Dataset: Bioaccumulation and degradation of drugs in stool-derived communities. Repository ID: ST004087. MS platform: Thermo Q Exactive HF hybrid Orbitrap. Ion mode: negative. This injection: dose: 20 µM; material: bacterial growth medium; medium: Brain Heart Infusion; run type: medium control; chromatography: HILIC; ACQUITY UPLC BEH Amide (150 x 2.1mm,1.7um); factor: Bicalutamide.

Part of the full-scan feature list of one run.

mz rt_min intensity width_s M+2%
204.014 2.91 2.1e5 2 -
453.211 2.91 1.6e5 3 -
98.973 2.91 1.4e6 2 -
294.928 2.91 6.7e5 2 -
443.632 2.91 5.9e5 2 -
257.126 2.91 5.0e5 3 -
158.925 2.91 4.9e5 2 -
420.022 2.91 4.8e5 2 -
308.162 2.91 4.5e5 3 -
178.940 2.91 4.1e5 2 -
257.114 2.91 4.1e5 2 -
559.238 2.91 3.4e5 5 -
112.936 2.91 2.6e5 3 -
355.103 2.91 2.5e5 2 -
310.152 2.91 1.9e5 3 -
469.134 2.91 1.8e5 2 -
80.962 2.91 1.5e5 2 -
322.045 2.92 1.2e6 2 -
303.131 2.92 7.9e5 2 -
342.144 2.92 6.9e5 2 -
202.083 2.92 6.3e5 4 -
164.956 2.92 3.6e5 3 -
401.108 2.92 3.5e5 2 -
331.055 2.92 3.1e5 2 -
581.271 2.92 3.0e5 2 -
264.147 2.92 3.0e5 2 -
376.136 2.92 2.9e5 3 -
412.113 2.92 2.8e5 3 -
238.003 2.92 2.4e5 2 -
314.906 2.92 1.9e5 2 -
460.028 2.93 5.9e5 2 -
301.188 2.93 3.8e5 5 -
210.962 2.93 3.6e5 2 -
216.928 2.93 2.8e5 2 -
97.238 2.93 2.6e5 2 -
406.075 2.93 2.2e5 3 -
152.002 2.93 1.4e5 2 -
401.216 2.93 1.4e5 8 -
190.969 2.93 1.6e6 2 -
300.049 2.93 6.7e5 2 -
199.001 2.93 2.8e5 3 -
330.071 2.93 2.2e5 2 -
364.065 2.93 1.8e5 2 -
274.105 2.94 1.1e6 3 -
369.058 2.94 7.8e5 2 -
383.059 2.94 6.9e5 2 -
433.158 2.94 5.3e5 2 -
543.170 2.94 5.2e5 2 -
297.083 2.94 2.6e5 2 -
404.131 2.94 2.3e5 3 -
479.146 2.94 2.2e5 3 -
248.078 2.94 1.8e5 3 -
332.110 2.94 1.6e5 4 -
308.099 2.95 1.4e6 2 -
445.193 2.95 1.4e6 2 -
619.306 2.95 8.5e5 2 -
180.148 2.95 7.4e5 2 -
328.174 2.95 6.7e5 2 -
444.247 2.95 5.7e5 3 -
268.055 2.95 5.6e5 1 -
673.270 2.95 5.4e5 3 -
293.099 2.95 3.3e5 3 -
262.105 2.95 3.2e5 2 -
307.115 2.95 2.6e5 2 -
423.665 2.95 1.4e5 3 -
368.158 2.95 1.4e5 5 -
393.222 2.95 1.6e6 2 -
174.101 2.95 1.4e6 2 -
246.073 2.95 1.3e6 2 -
188.067 2.95 1.2e6 2 -
259.105 2.95 1.1e6 2 -
266.088 2.95 1.0e6 3 -
156.077 2.95 1.0e6 2 -
345.214 2.95 9.9e5 2 -
292.115 2.95 9.0e5 2 -
567.334 2.95 8.0e5 2 -
155.059 2.95 7.7e5 2 -
195.051 2.95 6.4e5 3 -
190.072 2.95 6.3e5 4 -
280.104 2.95 6.3e5 3 -
420.174 2.95 5.6e5 2 -
236.077 2.95 5.2e5 3 -
521.328 2.95 5.1e5 2 -
110.072 2.95 4.5e5 2 -
93.045 2.95 4.5e5 2 -
376.102 2.95 4.5e5 2 -
673.317 2.95 3.2e5 2 -
137.035 2.95 3.2e5 2 -
430.231 2.95 3.1e5 3 -
379.136 2.95 2.9e5 2 -
402.236 2.95 2.8e5 2 -
455.262 2.95 2.5e5 2 -
173.745 2.95 2.5e5 2 -
351.141 2.95 2.4e5 2 -
172.466 2.95 2.4e5 2 -
251.115 2.95 2.1e5 4 -
531.279 2.95 2.0e5 3 -
108.056 2.95 2.0e5 3 -
386.241 2.95 1.5e5 7 -
432.174 2.95 1.4e5 3 -
540.243 2.95 1.3e5 2 -
439.195 2.95 1.3e5 2 -
333.142 2.96 1.6e6 2 -
373.209 2.96 1.5e6 3 -
179.056 2.96 1.5e6 3 -
242.151 2.96 1.0e6 2 -
162.040 2.96 7.0e5 3 -
239.115 2.96 6.8e5 2 -
472.205 2.96 6.6e5 2 -
289.116 2.96 5.1e5 2 -
358.210 2.96 5.0e5 2 -
387.152 2.96 4.9e5 2 -
460.242 2.96 3.8e5 2 -
505.179 2.96 3.8e5 3 -
331.126 2.96 3.8e5 3 -
276.084 2.96 3.4e5 4 -
250.093 2.96 3.3e5 3 -
516.280 2.96 2.9e5 2 -
372.225 2.96 2.8e5 6 -
367.136 2.96 2.7e5 3 -
305.018 2.96 2.7e5 2 -
501.268 2.96 1.9e5 2 -
473.273 2.96 1.9e5 3 -
367.174 2.96 1.8e5 2 -
375.152 2.96 1.8e5 3 -
135.029 2.96 1.7e5 3 -
441.211 2.96 1.5e5 2 -
243.062 2.97 1.3e6 2 -
211.083 2.97 1.1e6 2 -
215.067 2.97 1.1e6 2 -
116.928 2.97 8.9e5 13 -
171.041 2.97 8.3e5 2 -
290.100 2.97 8.2e5 3 -
287.173 2.97 8.0e5 2 -
68.995 2.97 7.9e5 14 -
388.147 2.97 7.4e5 2 -
406.220 2.97 5.9e5 3 -
153.148 2.97 5.6e5 2 -
189.051 2.97 5.6e5 3 -
361.137 2.97 5.1e5 3 -
320.110 2.97 5.0e5 3 -
382.174 2.97 4.5e5 2 -
362.121 2.97 4.5e5 3 -
359.194 2.97 4.3e5 3 -
423.163 2.97 4.3e5 4 -
317.110 2.97 3.4e5 4 -
146.095 2.97 3.3e5 2 -
388.220 2.97 3.0e5 2 -
61.987 2.97 3.0e5 16 -
340.163 2.97 2.9e5 3 -
420.235 2.97 2.6e5 3 -
248.089 2.97 2.4e5 2 -
444.174 2.97 2.2e5 2 -
317.183 2.97 2.2e5 3 -
296.136 2.97 2.2e5 3 -
326.147 2.97 2.2e5 3 -
391.147 2.97 2.2e5 3 -
419.142 2.97 1.9e5 2 -
459.258 2.97 1.9e5 3 -
349.136 2.97 1.8e5 2 -
429.247 2.97 1.8e5 2 -
132.923 2.97 1.7e5 3 -
814.794 2.97 1.7e5 3 -
432.246 2.97 1.4e5 2 -
192.051 2.97 1.3e5 3 -
337.125 2.98 6.5e5 3 -
115.920 2.98 6.1e5 10 -
460.224 2.98 5.1e5 3 -
492.294 2.98 4.7e5 2 -
365.120 2.98 3.6e5 2 -
357.104 2.98 2.7e5 2 -
245.089 2.98 2.7e5 2 -
318.094 2.98 2.7e5 2 -
395.131 2.98 2.2e5 3 -
485.200 2.98 2.1e5 3 -
390.116 2.98 1.9e5 3 -
403.147 2.98 1.9e5 2 -
445.242 2.98 1.5e5 2 -
355.088 2.98 1.5e5 1 -
378.152 2.98 1.3e5 2 -
531.206 2.98 1.3e5 3 -
283.105 2.98 1.5e6 2 -
491.164 2.98 1.2e6 3 -
348.105 2.98 8.3e5 3 -
497.102 2.98 4.5e5 2 -
462.185 2.98 2.9e5 3 -
312.132 2.98 1.7e5 3 -
314.056 2.98 1.6e5 2 -
479.200 2.98 1.4e5 2 -
294.083 2.99 1.2e6 3 -
282.121 2.99 1.0e6 3 -
245.126 2.99 9.6e5 2 -
190.969 2.99 6.2e5 2 -
519.158 2.99 4.5e5 2 -
229.046 2.99 4.0e5 2 -
532.238 2.99 3.6e5 2 -
660.809 2.99 2.9e5 3 -
242.078 2.99 2.9e5 2 -
316.115 2.99 2.8e5 4 -
306.094 2.99 1.8e5 2 -
314.112 2.99 1.5e5 2 -
171.006 2.99 1.5e5 2 -
274.152 3.00 6.5e5 2 -
345.178 3.00 5.2e5 3 -
224.068 3.00 3.5e5 3 -
217.119 3.00 3.1e5 6 -
490.180 3.00 2.2e5 3 -
681.179 3.00 2.1e5 2 -
540.172 3.00 2.0e5 2 -
520.750 3.00 1.9e5 2 -
373.184 3.00 1.3e5 2 -
201.051 3.00 6.1e5 2 -
317.147 3.00 4.6e5 3 -
404.142 3.00 3.9e5 3 -
374.132 3.00 3.5e5 3 -
521.739 3.00 3.0e5 3 -
191.028 3.00 3.0e5 17 -
304.526 3.00 2.7e5 3 -
386.278 3.00 2.0e5 4 -
704.240 3.00 1.8e5 2 -
414.284 3.00 1.8e5 4 -
336.042 3.00 1.7e5 2 -
302.147 3.01 8.2e5 2 8
230.126 3.01 7.8e5 3 -
268.105 3.01 4.9e5 2 -
161.093 3.01 2.7e5 3 -
361.045 3.01 1.9e5 2 -
610.060 3.01 1.6e5 2 -
224.023 3.01 1.6e5 3 -
335.158 3.02 7.4e5 3 -
269.089 3.02 7.2e5 3 -
324.529 3.02 4.7e5 2 -
303.168 3.02 3.0e5 3 -
191.009 3.02 3.0e5 5 -
652.343 3.02 2.7e5 2 -
359.169 3.02 2.0e5 3 -
228.063 3.02 1.8e5 3 -
513.124 3.02 1.7e5 2 -
476.164 3.02 1.3e5 3 -
301.163 3.03 7.6e5 2 -
260.137 3.03 6.4e5 2 -
273.157 3.03 5.3e5 3 -
203.103 3.03 3.8e5 3 -
616.296 3.03 1.9e5 2 -
487.211 3.03 1.6e5 3 -
620.218 3.03 1.6e5 2 -
569.684 3.03 1.5e5 4 -
477.148 3.03 1.4e5 3 -
650.066 3.03 1.3e5 2 -
288.132 3.03 4.9e5 2 -
395.241 3.03 4.6e5 3 -
589.280 3.03 3.9e5 2 -
184.001 3.03 3.3e5 2 -
287.147 3.03 3.2e5 3 -
251.079 3.03 1.3e5 2 -
533.106 3.03 1.3e5 2 -
259.141 3.04 9.2e5 3 7
402.200 3.04 7.8e5 3 -
333.059 3.04 7.5e5 2 -
361.173 3.04 3.4e5 3 -
352.108 3.04 1.8e5 2 -
333.178 3.04 1.6e5 2 -
405.127 3.04 1.5e5 5 -
289.152 3.04 1.3e5 2 -
621.201 3.05 5.8e5 2 -
515.320 3.05 4.7e5 2 -
389.168 3.05 2.9e5 2 -
360.189 3.05 2.5e5 2 -
304.034 3.05 1.5e5 2 -
307.151 3.05 1.4e6 4 -
549.180 3.05 6.1e5 2 -
578.689 3.05 5.7e5 3 -
388.184 3.05 3.3e5 2 -
606.075 3.05 2.1e5 2 -
564.180 3.05 1.7e5 2 -
347.157 3.06 5.9e5 2 -
324.037 3.06 3.7e5 2 -
375.152 3.06 2.5e5 2 -
338.067 3.06 2.0e5 2 -
116.071 3.07 1.1e6 4 -
113.936 3.07 7.8e5 2 -
344.040 3.07 2.9e5 2 -
195.859 3.07 1.7e5 2 -
210.904 3.07 1.1e6 2 -
79.956 3.07 2.1e5 2 -
158.978 3.08 1.1e6 4 16
196.923 3.08 1.1e6 2 -
282.157 3.08 6.1e5 4 -
97.959 3.08 3.9e5 2 -
288.987 3.08 3.7e5 2 -
196.885 3.08 2.5e5 2 -
196.931 3.08 2.3e5 2 -
195.926 3.08 1.7e5 2 -
174.937 3.08 1.6e5 2 -
164.934 3.08 1.4e5 2 -
176.916 3.08 1.3e5 2 -
421.076 3.09 4.5e5 2 -
356.990 3.09 2.9e5 2 -
216.909 3.09 2.4e5 2 -
668.077 3.09 1.3e5 3 -
259.022 3.09 6.6e5 2 -
350.103 3.09 5.3e5 2 -
458.030 3.09 1.8e5 2 -
273.193 3.10 4.3e5 3 -
301.199 3.10 3.1e5 3 -
618.673 3.10 3.0e5 3 -
457.539 3.11 2.8e5 2 -
530.295 3.12 1.9e5 3 -
477.541 3.12 2.6e5 2 -
146.938 3.13 5.9e5 3 -
111.008 3.14 1.1e6 4 -
190.968 3.14 4.4e5 3 -
87.008 3.14 3.0e5 4 -
477.050 3.14 2.9e5 2 -
96.969 3.15 1.5e6 6 -
87.008 3.15 3.1e5 3 -
497.052 3.15 1.8e5 2 -
191.069 3.16 7.3e5 4 -
146.938 3.16 6.4e5 2 -
191.011 3.16 3.1e5 4 -
111.008 3.17 1.5e6 2 -
68.995 3.17 6.8e5 5 -
89.024 3.17 5.2e5 8 -
87.008 3.17 3.5e5 4 -
486.547 3.17 1.4e5 2 -
118.050 3.17 7.3e5 4 -
191.009 3.17 3.3e5 8 -
191.035 3.17 1.4e5 10 -
96.969 3.18 1.5e6 6 -
190.971 3.18 7.6e5 8 -
111.008 3.18 1.3e6 1 -
116.928 3.18 8.5e5 2 -
191.030 3.18 2.9e5 12 -
191.066 3.19 6.1e5 2 -
111.008 3.20 1.3e6 2 -
89.024 3.22 4.8e5 3 -
116.928 3.22 9.0e5 2 -
118.050 3.22 5.7e5 6 -
190.969 3.24 3.7e5 2 -
190.974 3.24 2.0e5 4 -
116.928 3.25 1.0e6 2 -
89.024 3.25 5.0e5 7 -
191.065 3.25 4.6e5 2 -
232.931 3.26 1.3e5 22 -
174.956 3.28 1.5e6 15 -
96.969 3.29 1.3e6 2 -
242.944 3.30 1.3e5 18 -
116.928 3.30 1.1e6 3 -
118.050 3.30 5.1e5 1 -
293.049 3.31 1.4e5 22 -
96.969 3.31 1.3e6 2 -
68.995 3.33 7.8e5 2 -
191.065 3.33 2.6e5 4 -
118.050 3.34 5.0e5 3 -
116.928 3.34 1.2e6 2 -
96.969 3.36 1.3e6 1 -
111.008 3.37 6.0e5 2 -
289.937 3.37 2.0e5 21 -
118.050 3.38 4.8e5 5 -
88.040 3.38 2.8e5 2 -
190.968 3.38 2.1e5 2 -
116.928 3.39 1.4e6 2 -
96.969 3.39 1.3e6 2 -
115.920 3.40 4.4e5 4 -
111.008 3.41 5.6e5 4 -
100.933 3.44 6.0e5 5 -
191.069 3.46 2.3e5 5 -
118.050 3.46 4.7e5 3 -
190.969 3.47 1.9e5 2 -
191.065 3.48 1.5e5 6 -
273.943 3.49 1.8e5 19 -
100.933 3.49 1.1e6 4 -
68.995 3.49 9.7e5 26 -
144.923 3.49 6.8e5 4 -
88.040 3.49 2.6e5 5 -
68.995 3.50 7.3e5 2 -
61.988 3.50 6.9e5 3 -
115.920 3.51 1.3e6 3 -
96.969 3.51 1.2e6 3 -
144.923 3.54 8.8e5 3 -
190.970 3.54 1.6e5 4 -
115.920 3.55 1.6e6 4 -
96.969 3.57 1.0e6 1 -
96.969 3.58 1.1e6 4 -
61.987 3.58 8.4e5 7 -
111.008 3.59 2.6e5 3 -
112.963 3.60 1.9e5 3 -
100.933 3.60 1.5e6 6 -
134.894 3.60 4.9e5 11 -
144.923 3.62 9.7e5 2 -
118.050 3.62 4.6e5 7 -
111.008 3.62 2.2e5 2 -
100.933 3.63 1.6e6 2 -
61.987 3.65 8.3e5 3 -
111.008 3.65 2.2e5 6 -
116.071 3.66 1.2e6 19 -
118.050 3.67 4.5e5 2 -
134.894 3.68 4.0e5 3 -
61.987 3.69 8.6e5 2 -
100.933 3.72 1.2e6 3 -
118.050 3.72 4.7e5 6 -
111.008 3.74 1.8e5 1 -
96.969 3.75 9.9e5 4 -
61.987 3.75 8.7e5 5 -
68.995 3.76 6.3e5 1 -
100.933 3.78 1.3e6 2 -
